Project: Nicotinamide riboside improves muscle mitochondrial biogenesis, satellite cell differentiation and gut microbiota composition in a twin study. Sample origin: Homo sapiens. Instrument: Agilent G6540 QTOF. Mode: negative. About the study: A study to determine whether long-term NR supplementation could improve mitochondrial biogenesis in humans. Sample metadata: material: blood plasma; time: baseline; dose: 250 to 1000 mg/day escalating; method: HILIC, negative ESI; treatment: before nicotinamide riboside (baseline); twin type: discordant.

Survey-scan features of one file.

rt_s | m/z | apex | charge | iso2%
266 | 741.001 | 8.0e2 | - | -
266 | 461.000 | 7.8e2 | - | -
266 | 632.996 | 1.0e3 | - | -
266 | 506.993 | 1.0e3 | - | -
266 | 537.004 | 9.9e2 | - | -
266 | 458.990 | 9.7e2 | - | -
266 | 535.000 | 9.7e2 | - | -
266 | 589.001 | 9.5e2 | - | -
266 | 529.005 | 9.5e2 | - | -
266 | 494.994 | 9.4e2 | - | -
266 | 608.997 | 9.2e2 | - | -
266 | 410.992 | 9.0e2 | - | -
266 | 705.000 | 8.9e2 | - | -
266 | 467.003 | 8.5e2 | - | -
266 | 709.003 | 8.5e2 | - | -
267 | 540.996 | 1.1e3 | - | -
267 | 370.996 | 9.3e2 | - | -
267 | 691.004 | 8.1e2 | - | -
268 | 676.994 | 1.2e3 | - | -
268 | 486.999 | 1.1e3 | - | -
268 | 492.999 | 9.6e2 | - | -
268 | 560.990 | 9.4e2 | - | -
268 | 744.989 | 8.4e2 | - | -
268 | 304.989 | 8.3e2 | - | -
268 | 621.004 | 8.3e2 | - | -
268 | 726.994 | 8.1e2 | - | -
268 | 346.996 | 7.9e2 | - | -
268 | 748.999 | 7.8e2 | - | -
268 | 354.993 | 1.0e3 | - | -
268 | 306.997 | 1.0e3 | - | -
268 | 562.998 | 9.3e2 | - | -
268 | 226.991 | 9.1e2 | - | -
268 | 436.995 | 8.5e2 | - | -
268 | 773.003 | 8.4e2 | - | -
268 | 476.988 | 8.3e2 | - | -
269 | 334.994 | 9.7e2 | - | -
269 | 590.994 | 9.3e2 | - | -
269 | 945.004 | 8.3e2 | - | -
269 | 456.992 | 1.2e3 | - | -
269 | 366.987 | 8.7e2 | - | -
269 | 342.989 | 8.4e2 | - | -
270 | 484.997 | 1.1e3 | - | -
270 | 548.999 | 1.1e3 | - | -
270 | 712.998 | 1.0e3 | - | -
270 | 743.001 | 1.0e3 | - | -
270 | 426.994 | 9.6e2 | - | -
270 | 372.993 | 9.0e2 | - | -
270 | 330.998 | 8.0e2 | - | -
271 | 415.003 | 8.9e2 | - | -
271 | 509.000 | 8.5e2 | - | -
271 | 769.010 | 8.3e2 | - | -
271 | 336.992 | 7.9e2 | - | -
271 | 180.989 | 1.1e3 | - | -
271 | 288.994 | 9.2e2 | - | -
271 | 674.997 | 8.8e2 | - | -
271 | 829.008 | 8.0e2 | - | -
272 | 316.996 | 9.8e2 | - | -
272 | 586.999 | 8.1e2 | - | -
272 | 522.999 | 8.0e2 | - | -
272 | 370.994 | 7.9e2 | - | -
273 | 302.990 | 1.1e3 | - | -
273 | 612.998 | 1.1e3 | - | -
273 | 1033.992 | 1.0e3 | - | -
273 | 496.989 | 8.6e2 | - | -
273 | 503.001 | 8.5e2 | - | -
273 | 634.996 | 8.4e2 | - | -
273 | 378.995 | 8.1e2 | - | -
273 | 488.993 | 8.4e2 | - | -
273 | 282.999 | 8.4e2 | - | -
273 | 582.994 | 7.9e2 | - | -
274 | 826.854 | 1.2e3 | - | -
277 | 1404.747 | 1.1e3 | - | -
279 | 1098.804 | 9.7e2 | - | -
280 | 1336.761 | 8.4e2 | - | -
280 | 962.827 | 1.2e3 | - | -
281 | 894.844 | 1.0e3 | - | -
281 | 1166.793 | 8.7e2 | - | -
282 | 758.867 | 9.1e2 | - | -
285 | 418.993 | 8.8e2 | - | -
285 | 454.994 | 8.4e2 | - | -
286 | 450.995 | 9.1e2 | - | -
286 | 426.991 | 8.8e2 | - | -
286 | 372.995 | 8.0e2 | - | -
287 | 230.986 | 9.8e2 | - | -
287 | 585.003 | 9.3e2 | - | -
287 | 336.994 | 9.2e2 | - | -
287 | 446.992 | 8.7e2 | - | -
287 | 612.995 | 8.2e2 | - | -
287 | 376.990 | 1.0e3 | - | -
287 | 390.998 | 9.6e2 | - | -
287 | 482.998 | 8.2e2 | - | -
288 | 430.990 | 8.6e2 | - | -
288 | 406.995 | 8.4e2 | - | -
288 | 508.997 | 7.9e2 | - | -
288 | 714.843 | 8.2e2 | - | -
288 | 601.005 | 8.1e2 | - | -
289 | 415.000 | 8.5e2 | - | -
290 | 480.994 | 9.6e2 | - | -
290 | 316.987 | 9.5e2 | - | -
290 | 420.994 | 8.8e2 | - | -
290 | 554.997 | 8.2e2 | - | -
291 | 336.989 | 8.5e2 | - | -
291 | 318.986 | 1.2e3 | - | -
291 | 468.990 | 8.9e2 | - | -
291 | 186.103 | 8.6e2 | - | -
291 | 510.881 | 8.4e2 | - | -
292 | 344.987 | 9.7e2 | - | -
292 | 438.999 | 8.8e2 | - | -
292 | 623.001 | 8.6e2 | - | -
292 | 521.000 | 8.5e2 | - | -
292 | 522.998 | 8.2e2 | - | -
293 | 368.995 | 1.1e3 | - | -
293 | 505.003 | 8.4e2 | - | -
293 | 421.000 | 7.9e2 | - | -
294 | 358.996 | 1.0e3 | - | -
294 | 584.994 | 9.2e2 | - | -
294 | 486.994 | 8.7e2 | - | -
295 | 604.998 | 8.4e2 | - | -
295 | 462.998 | 8.2e2 | - | -
295 | 350.992 | 1.2e3 | - | -
295 | 416.996 | 8.5e2 | - | -
296 | 705.000 | 9.4e2 | - | -
296 | 284.998 | 9.2e2 | - | -
296 | 639.001 | 7.9e2 | - | -
296 | 309.001 | 1.1e3 | - | -
296 | 400.992 | 9.8e2 | - | -
296 | 474.994 | 8.4e2 | - | -
296 | 651.006 | 7.9e2 | - | -
297 | 256.987 | 1.1e3 | - | -
297 | 384.994 | 8.6e2 | - | -
298 | 396.992 | 8.0e2 | - | -
298 | 514.994 | 7.9e2 | - | -
298 | 466.997 | 7.9e2 | - | -
299 | 314.989 | 9.3e2 | - | -
299 | 544.993 | 8.4e2 | - | -
299 | 370.994 | 8.4e2 | - | -
300 | 408.994 | 1.2e3 | - | -
300 | 356.997 | 1.2e3 | - | -
300 | 464.997 | 9.7e2 | - | -
300 | 514.999 | 9.2e2 | - | -
300 | 206.104 | 9.2e2 | - | -
300 | 510.997 | 8.8e2 | - | -
300 | 450.993 | 8.7e2 | - | -
300 | 470.993 | 8.7e2 | - | -
300 | 588.994 | 8.3e2 | - | -
301 | 435.000 | 1.0e3 | - | -
301 | 338.996 | 1.0e3 | - | -
301 | 306.997 | 1.0e3 | - | -
301 | 468.995 | 9.8e2 | - | -
301 | 492.998 | 9.4e2 | - | -
301 | 594.987 | 9.3e2 | - | -
301 | 394.991 | 8.7e2 | - | -
301 | 619.001 | 8.7e2 | - | -
301 | 286.990 | 8.3e2 | - | -
301 | 581.008 | 8.2e2 | - | -
301 | 436.993 | 1.2e3 | - | -
301 | 490.995 | 1.0e3 | - | -
301 | 508.996 | 9.8e2 | - | -
301 | 458.991 | 9.5e2 | - | -
301 | 312.988 | 9.5e2 | - | -
301 | 386.993 | 9.5e2 | - | -
301 | 596.999 | 9.3e2 | - | -
301 | 452.999 | 9.3e2 | - | -
301 | 403.002 | 8.9e2 | - | -
301 | 300.993 | 8.7e2 | - | -
301 | 506.995 | 8.6e2 | - | -
301 | 616.996 | 8.6e2 | - | -
301 | 322.992 | 8.5e2 | - | -
301 | 500.998 | 8.0e2 | - | -
301 | 280.980 | 8.0e2 | - | -
302 | 394.983 | 1.2e3 | - | -
302 | 362.995 | 9.7e2 | - | -
302 | 518.993 | 8.6e2 | - | -
302 | 666.992 | 7.9e2 | - | -
302 | 582.994 | 7.8e2 | - | -
302 | 420.994 | 1.1e3 | - | -
302 | 480.996 | 9.8e2 | - | -
302 | 430.990 | 9.8e2 | - | -
302 | 336.990 | 9.5e2 | - | -
302 | 542.997 | 8.6e2 | - | -
302 | 537.002 | 8.4e2 | - | -
303 | 316.948 | 1.1e3 | - | -
303 | 484.995 | 9.5e2 | - | -
303 | 565.001 | 8.3e2 | - | -
303 | 637.006 | 8.0e2 | - | -
304 | 672.994 | 8.0e2 | - | -
305 | 374.994 | 9.8e2 | - | -
305 | 499.001 | 8.3e2 | - | -
305 | 415.002 | 7.8e2 | - | -
306 | 428.997 | 8.6e2 | - | -
306 | 592.996 | 8.4e2 | - | -
306 | 648.999 | 8.2e2 | - | -
306 | 544.972 | 7.8e2 | - | -
306 | 438.995 | 8.5e2 | - | -
307 | 274.994 | 8.2e2 | - | -
307 | 396.997 | 8.9e2 | - | -
307 | 524.998 | 7.9e2 | - | -
308 | 544.984 | 9.3e2 | - | -
308 | 497.002 | 8.1e2 | - | -
309 | 526.997 | 9.3e2 | - | -
